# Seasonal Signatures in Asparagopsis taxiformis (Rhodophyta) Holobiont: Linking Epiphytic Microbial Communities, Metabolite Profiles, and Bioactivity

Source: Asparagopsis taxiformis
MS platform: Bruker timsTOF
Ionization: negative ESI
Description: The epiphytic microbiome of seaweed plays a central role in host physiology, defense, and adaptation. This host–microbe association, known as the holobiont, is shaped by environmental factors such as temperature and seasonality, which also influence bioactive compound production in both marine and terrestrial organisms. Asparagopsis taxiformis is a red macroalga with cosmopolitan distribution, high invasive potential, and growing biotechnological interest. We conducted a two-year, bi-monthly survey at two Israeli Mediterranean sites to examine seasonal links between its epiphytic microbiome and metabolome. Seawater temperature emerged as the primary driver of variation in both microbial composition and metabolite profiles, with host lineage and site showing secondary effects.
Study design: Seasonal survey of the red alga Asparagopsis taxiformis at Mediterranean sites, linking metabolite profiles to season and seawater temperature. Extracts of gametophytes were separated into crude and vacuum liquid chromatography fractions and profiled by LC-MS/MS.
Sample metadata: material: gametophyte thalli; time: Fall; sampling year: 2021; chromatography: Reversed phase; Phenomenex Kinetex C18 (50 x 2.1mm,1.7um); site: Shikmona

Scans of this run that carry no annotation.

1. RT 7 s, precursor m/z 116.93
116.93=804
100.93=999

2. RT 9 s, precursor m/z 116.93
116.93=999
115.37=320
100.92=282

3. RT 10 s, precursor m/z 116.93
116.93=999
100.93=659

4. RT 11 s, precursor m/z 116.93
116.93=999
100.93=384

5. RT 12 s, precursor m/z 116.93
116.93=999

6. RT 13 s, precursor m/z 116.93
116.93=999
100.93=460

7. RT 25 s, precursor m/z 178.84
178.84=999
100.93=227

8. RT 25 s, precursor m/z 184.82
184.82=999

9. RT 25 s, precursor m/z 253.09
101.03=999

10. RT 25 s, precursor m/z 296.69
296.69=999

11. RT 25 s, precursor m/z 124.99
124.99=999
106.98=792

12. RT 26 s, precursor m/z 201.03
158.04=352
157.04=999
113.05=678

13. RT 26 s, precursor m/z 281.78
235.77=33
201.03=999
199.88=38
182.82=39
180.83=111
178.98=37
157.03=293
138.88=61

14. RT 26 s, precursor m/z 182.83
182.82=999

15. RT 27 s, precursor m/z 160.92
160.84=999

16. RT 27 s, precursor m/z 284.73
203.03=105
203.02=226
202.88=75
202.03=383
201.02=355
182.82=999
180.83=510
159.03=102
158.04=180
157.04=193

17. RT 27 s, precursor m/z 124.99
124.99=999

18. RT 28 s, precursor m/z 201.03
157.04=999
113.05=395

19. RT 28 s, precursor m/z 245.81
245.81=999
184.82=267
162.92=238
126.90=611

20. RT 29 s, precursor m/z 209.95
210.01=999
149.99=408
126.90=871

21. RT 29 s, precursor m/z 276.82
276.80=410
218.79=44
216.83=47
174.84=59
172.84=318
126.91=999

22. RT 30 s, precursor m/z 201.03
157.04=999
113.05=221

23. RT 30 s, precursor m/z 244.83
200.80=434
189.04=456
126.91=999
117.02=402

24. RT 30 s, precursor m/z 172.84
173.02=58
172.98=37
172.95=37
172.84=864
129.45=55
128.89=999
128.33=69
126.90=58

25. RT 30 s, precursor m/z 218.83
175.84=11
174.84=999
173.85=26
172.84=34
126.91=167

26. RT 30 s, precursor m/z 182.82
182.82=999

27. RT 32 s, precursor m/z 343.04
342.68=140
242.84=89
240.84=81
220.83=45
218.83=325
217.77=151
215.77=121
202.03=168
201.03=999
200.88=72
200.82=77
198.88=64
182.83=92
180.83=98
157.04=54
126.90=997
110.01=38

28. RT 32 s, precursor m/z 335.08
275.06=177
253.09=288
230.81=232
198.88=232
197.85=195
184.82=181
174.84=186
141.00=609
126.91=999

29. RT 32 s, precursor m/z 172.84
172.84=922
128.89=999

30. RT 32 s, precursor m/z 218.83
218.83=17
175.85=16
174.84=999
172.84=32
126.90=172

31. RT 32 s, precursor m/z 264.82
264.74=22
220.83=521
126.91=999

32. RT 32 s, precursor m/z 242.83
170.89=999
114.93=775

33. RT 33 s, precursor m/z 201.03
159.01=114
158.04=192
157.04=999
115.02=95
113.05=276

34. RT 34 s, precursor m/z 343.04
342.68=38
260.87=30
242.83=30
240.84=66
218.83=27
217.77=71
217.76=39
215.77=48
203.02=74
202.03=163
201.03=999
200.62=31
180.92=31
180.83=45
170.85=30
158.04=48
157.04=169
126.90=290

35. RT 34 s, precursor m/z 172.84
172.84=730
128.89=999

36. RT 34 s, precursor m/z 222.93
141.02=233
126.90=999

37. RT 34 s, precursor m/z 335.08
275.06=191
230.81=318
126.91=999

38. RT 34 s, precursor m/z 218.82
218.83=16
218.79=13
174.84=999
173.85=13
172.84=37
128.67=12
126.91=187

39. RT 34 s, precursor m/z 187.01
159.02=631
143.02=762
141.00=723
126.91=999
115.02=539

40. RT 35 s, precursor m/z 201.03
159.02=51
158.04=96
157.04=999
141.00=65
113.04=174

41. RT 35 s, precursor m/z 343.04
342.68=20
261.01=29
218.83=29
217.77=61
215.77=97
203.03=57
202.03=173
201.03=999
200.82=23
158.04=32
157.04=173
143.90=25
126.90=141

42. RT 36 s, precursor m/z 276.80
276.80=520
126.91=999

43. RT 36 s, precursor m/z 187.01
159.02=907
143.02=853
141.01=999
126.91=484

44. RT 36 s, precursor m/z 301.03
220.93=95
220.83=100
201.03=329
200.82=95
198.82=98
174.84=118
173.82=131
160.02=95
159.02=999
158.05=82
141.00=111
126.90=624
115.03=109

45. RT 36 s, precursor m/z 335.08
275.06=610
253.09=463
159.85=536
126.90=999
119.04=410
101.02=673

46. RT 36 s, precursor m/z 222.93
141.02=444
126.90=999

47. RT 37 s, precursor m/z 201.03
201.03=329
159.01=232
158.04=661
157.04=999
142.01=126
114.05=109
113.05=491

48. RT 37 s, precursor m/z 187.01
159.02=688
144.02=371
143.02=999
141.00=557

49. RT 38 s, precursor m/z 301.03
202.02=126
201.02=417
201.00=116
159.01=999
157.02=99
126.90=402

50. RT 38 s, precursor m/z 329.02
201.03=776
188.01=228
187.01=999
159.02=211
157.04=190
143.02=957
141.20=177
141.00=173
126.91=535

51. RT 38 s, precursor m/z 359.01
217.00=999
201.03=177
172.84=122
158.04=125

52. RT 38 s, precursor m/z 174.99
174.84=999

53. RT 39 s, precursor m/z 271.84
254.82=57
189.00=40
144.91=42
126.90=999

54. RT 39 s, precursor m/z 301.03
202.02=176
201.03=710
159.02=999
126.90=496
115.02=172

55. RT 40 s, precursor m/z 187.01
159.01=400
143.02=740
126.91=999

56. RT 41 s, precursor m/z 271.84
254.82=66
126.90=999
126.74=36

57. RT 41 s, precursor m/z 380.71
380.71=89
126.91=999

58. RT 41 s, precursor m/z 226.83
226.83=999
100.93=574

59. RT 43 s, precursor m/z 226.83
226.83=999
126.91=313

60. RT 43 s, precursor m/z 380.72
380.71=75
126.91=999

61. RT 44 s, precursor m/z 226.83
226.83=999
126.90=265

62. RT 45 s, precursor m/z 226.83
226.83=999
126.90=357

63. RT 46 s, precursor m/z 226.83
226.83=999
126.91=197
